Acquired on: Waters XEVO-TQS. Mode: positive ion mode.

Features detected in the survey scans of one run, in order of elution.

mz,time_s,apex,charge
487.987,22,1.2e7,-
181.082,44,3.2e7,-
348.840,44,1.8e7,-
349.160,44,1.6e7,-
180.826,47,3.1e7,-
269.922,47,2.7e7,-
267.617,51,3.4e7,-
267.681,51,3.2e7,-
267.745,51,2.8e7,-
269.730,51,2.8e7,-
760.969,54,1.4e7,-
686.339,57,3.5e7,-
686.403,57,3.4e7,-
144.472,57,3.3e7,-
516.277,57,3.2e7,-
145.176,57,3.1e7,-
686.595,57,2.9e7,-
686.531,57,2.9e7,-
686.467,57,2.9e7,-
686.659,57,2.8e7,-
516.021,57,2.8e7,-
760.713,57,2.7e7,-
686.723,57,2.7e7,-
686.851,57,2.7e7,-
460.273,57,2.6e7,-
686.979,57,2.5e7,-
686.915,57,2.4e7,-
834.127,57,2.4e7,-
760.841,57,2.4e7,-
541.943,57,2.3e7,-
834.255,57,2.3e7,-
542.199,57,2.3e7,-
542.327,57,2.2e7,-
542.135,57,2.2e7,-
388.011,60,3.1e7,-
326.182,63,1.6e7,-
240.031,66,2.9e7,-
303.524,66,2.1e7,-
569.978,66,1.6e7,-
542.455,66,1.4e7,-
239.903,70,2.6e7,-
305.508,70,2.3e7,-
240.415,70,2.0e7,-
239.711,70,1.8e7,-
485.555,70,1.4e7,-
239.647,70,1.4e7,-
542.007,73,1.7e7,-
569.914,76,1.6e7,-
326.374,76,1.4e7,-
325.926,76,1.3e7,-
388.331,79,2.9e7,-
325.990,79,1.4e7,-
401.900,79,1.3e7,-
349.096,79,1.2e7,-
359.465,82,2.3e7,-
326.246,82,1.6e7,-
326.118,82,1.5e7,-
570.426,82,1.5e7,-
180.826,82,1.4e7,-
488.371,82,1.1e7,-
140.247,85,1.4e7,-
326.438,85,1.3e7,-
488.307,85,1.3e7,-
348.776,85,1.2e7,-
240.287,89,2.5e7,-
180.890,89,1.5e7,-
181.018,89,1.5e7,-
181.082,89,1.4e7,-
570.554,89,1.4e7,-
388.587,89,1.4e7,-
268.449,89,1.3e7,-
240.095,92,2.7e7,-
239.967,92,2.5e7,-
239.775,92,2.1e7,-
362.601,92,2.1e7,-
402.284,92,1.3e7,-
325.862,92,1.3e7,-
488.051,92,1.3e7,-
240.223,95,2.6e7,-
240.351,95,2.3e7,-
239.839,95,2.2e7,-
305.572,95,1.6e7,-
268.385,95,1.4e7,-
240.159,98,3.0e7,-
570.170,101,1.6e7,-
180.954,101,1.3e7,-
488.115,101,1.2e7,-
268.257,104,1.6e7,-
326.054,104,1.5e7,-
569.850,104,1.4e7,-
180.762,104,1.3e7,-
569.786,104,1.3e7,-
349.160,104,1.3e7,-
402.412,104,1.1e7,-
387.819,114,2.5e7,-
388.395,114,2.5e7,-
541.815,114,1.5e7,-
240.479,114,1.3e7,-
541.751,114,1.2e7,-
387.883,117,3.0e7,-
387.947,120,2.9e7,-
687.107,120,1.4e7,-
686.979,120,1.3e7,-
612.157,120,1.0e7,-
686.403,123,1.8e7,-
757.129,123,1.8e7,-
834.895,123,1.5e7,-
387.627,123,1.5e7,-
834.831,123,1.4e7,-
761.609,123,1.3e7,-
761.929,123,1.1e7,-
757.193,127,2.9e7,-
761.161,127,1.8e7,-
686.851,127,1.6e7,-
761.353,127,1.5e7,-
761.801,127,1.4e7,-
687.043,127,1.4e7,-
761.289,127,1.3e7,-
761.673,127,1.3e7,-
761.481,127,1.1e7,-
761.865,130,1.2e7,-
762.057,130,1.1e7,-
761.097,146,2.2e7,-
761.737,146,1.6e7,-
761.993,146,1.3e7,-
835.023,149,1.5e7,-
834.447,149,1.5e7,-
542.455,149,1.1e7,-
401.836,152,1.3e7,-
402.348,155,1.3e7,-
348.904,155,1.2e7,-
326.502,155,1.2e7,-
305.572,155,1.2e7,-
516.597,155,1.0e7,-
415.021,155,1.0e7,-
268.385,158,1.4e7,-
570.490,158,1.3e7,-
402.412,158,1.1e7,-
570.042,161,1.3e7,-
570.234,165,1.6e7,-
349.096,165,1.1e7,-
349.160,165,1.1e7,-
268.770,168,1.2e7,-
348.776,168,1.2e7,-
401.772,168,9.7e6,-
181.211,171,1.3e7,-
348.840,171,1.3e7,-
140.183,174,3.1e7,-
180.570,174,1.5e7,-
144.920,174,1.1e7,-
779.082,174,1.1e7,-
139.543,177,2.8e7,-
140.247,177,2.1e7,-
269.090,177,1.0e7,-
139.607,180,3.3e7,-
180.826,180,2.0e7,-
180.890,180,2.0e7,-
180.762,180,1.8e7,-
180.634,180,1.6e7,-
460.465,180,1.3e7,-
778.250,180,1.2e7,-
139.479,183,2.3e7,-
181.082,183,1.9e7,-
180.698,183,1.9e7,-
180.954,183,1.8e7,-
181.146,183,1.6e7,-
262.625,183,1.4e7,-
144.984,183,1.4e7,-
262.689,183,1.4e7,-
268.898,183,1.3e7,-
180.506,183,1.3e7,-
570.554,183,1.1e7,-
778.570,187,1.6e7,-
262.881,187,1.6e7,-
263.073,187,1.4e7,-
263.009,187,1.4e7,-
268.962,187,1.4e7,-
262.817,187,1.3e7,-
778.634,187,1.3e7,-
262.561,187,1.2e7,-
401.964,193,1.4e7,-
833.487,196,3.5e7,-
834.063,196,3.3e7,-
831.247,196,3.2e7,-
834.127,196,3.1e7,-
760.521,196,2.8e7,-
760.649,196,2.7e7,-
834.191,196,2.6e7,-
760.585,196,2.6e7,-
760.777,196,2.6e7,-
834.447,196,2.5e7,-
760.713,196,2.5e7,-
760.841,196,2.4e7,-
387.755,196,2.4e7,-
834.383,196,2.3e7,-
831.182,196,2.3e7,-
834.575,196,2.2e7,-
834.639,196,2.2e7,-
834.703,196,2.0e7,-
834.511,196,1.9e7,-
